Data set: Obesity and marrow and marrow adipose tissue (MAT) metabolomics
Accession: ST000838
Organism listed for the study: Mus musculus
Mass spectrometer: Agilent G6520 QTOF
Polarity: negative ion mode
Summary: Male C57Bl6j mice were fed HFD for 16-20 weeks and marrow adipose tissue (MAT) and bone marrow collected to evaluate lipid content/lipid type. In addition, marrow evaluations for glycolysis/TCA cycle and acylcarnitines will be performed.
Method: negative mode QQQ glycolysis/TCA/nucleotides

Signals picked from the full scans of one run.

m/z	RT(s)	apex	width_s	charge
275.113	991	1.8e3	10	-
248.048	991	1.4e3	17	-
499.281	991	1.1e3	50	-
288.070	991	1.1e3	70	-
491.274	991	1.1e3	17	-
329.096	992	1.6e3	108	-
219.849	992	1.5e3	6	-
390.130	992	1.1e3	54	-
663.351	992	9.3e2	28	-
504.297	993	1.7e3	21	-
348.883	993	1.0e3	10	-
348.877	994	1.1e3	17	-
275.115	995	1.9e3	12	-
238.982	995	1.8e3	59	-
134.892	995	1.7e3	23	-
389.126	995	1.5e3	49	-
260.924	995	9.1e2	16	-
130.994	996	1.4e3	66	-
473.275	996	1.2e3	6	-
277.126	997	1.1e3	12	-
446.247	997	9.3e2	7	-
516.283	998	9.0e2	23	-
460.233	998	7.7e2	8	-
332.919	999	1.4e3	75	-
317.101	999	9.7e2	9	-
270.901	1000	1.4e3	16	-
270.938	1000	1.1e3	13	-
417.183	1000	7.7e2	20	-
248.045	1001	1.5e3	16	-
434.299	1001	1.2e3	98	-
419.215	1001	1.1e3	14	-
235.924	1001	1.0e3	46	-
511.282	1001	7.6e2	14	-
346.094	1001	7.6e2	12	-
290.909	1002	1.8e3	74	-
331.105	1002	1.6e3	57	-
209.063	1002	1.2e3	38	-
491.275	1002	9.5e2	10	-
458.225	1002	9.4e2	29	-
365.227	1002	8.4e2	37	-
253.018	1003	1.3e3	17	-
460.243	1003	1.1e3	8	-
446.240	1004	1.4e3	31	-
233.061	1004	1.1e3	6	-
637.353	1004	1.1e3	15	-
471.262	1004	1.1e3	92	-
227.204	1004	1.0e3	28	-
263.112	1004	8.6e2	9	-
297.033	1004	8.1e2	11	-
617.350	1005	8.0e2	27	-
530.317	1006	1.7e3	170	-
276.053	1006	1.2e3	36	-
208.073	1006	9.5e2	52	-
502.267	1007	1.5e3	72	-
256.237	1008	1.8e3	13	-
248.048	1008	1.1e3	7	-
445.243	1008	1.0e3	8	-
214.918	1008	8.8e2	29	-
317.101	1008	8.8e2	12	-
447.274	1009	1.2e3	20	-
304.069	1009	9.0e2	7	-
261.063	1010	1.5e3	23	-
460.234	1010	1.1e3	20	-
527.278	1010	1.0e3	15	-
401.200	1010	7.6e2	20	-
288.071	1011	1.2e3	28	-
233.104	1011	1.1e3	11	-
579.329	1011	9.7e2	41	-
351.016	1011	7.9e2	13	-
191.022	1012	1.2e3	20	-
248.046	1012	1.2e3	13	-
317.095	1013	1.1e3	6	-
477.271	1013	9.6e2	27	-
270.939	1014	1.1e3	16	-
119.017	1015	1.6e3	17	-
294.892	1015	1.2e3	162	-
415.187	1015	7.9e2	13	-
348.882	1016	1.1e3	10	-
152.988	1016	1.0e3	13	-
191.055	1016	9.7e2	9	-
475.290	1016	7.8e2	8	-
544.306	1016	7.8e2	13	-
416.272	1017	1.1e3	81	-
260.920	1017	1.0e3	20	-
197.005	1017	9.0e2	10	-
367.893	1017	8.0e2	7	-
161.047	1018	1.8e3	8	-
329.089	1018	1.7e3	13	-
313.911	1018	1.5e3	146	-
332.134	1018	8.2e2	9	-
368.886	1018	7.7e2	31	-
326.024	1019	1.3e3	31	-
205.073	1019	1.2e3	22	-
418.232	1019	1.2e3	49	-
233.063	1019	1.2e3	13	-
464.277	1019	9.1e2	12	-
289.095	1019	8.7e2	16	-
116.028	1019	7.7e2	10	-
161.844	1020	1.4e3	17	-
581.362	1020	9.4e2	33	-
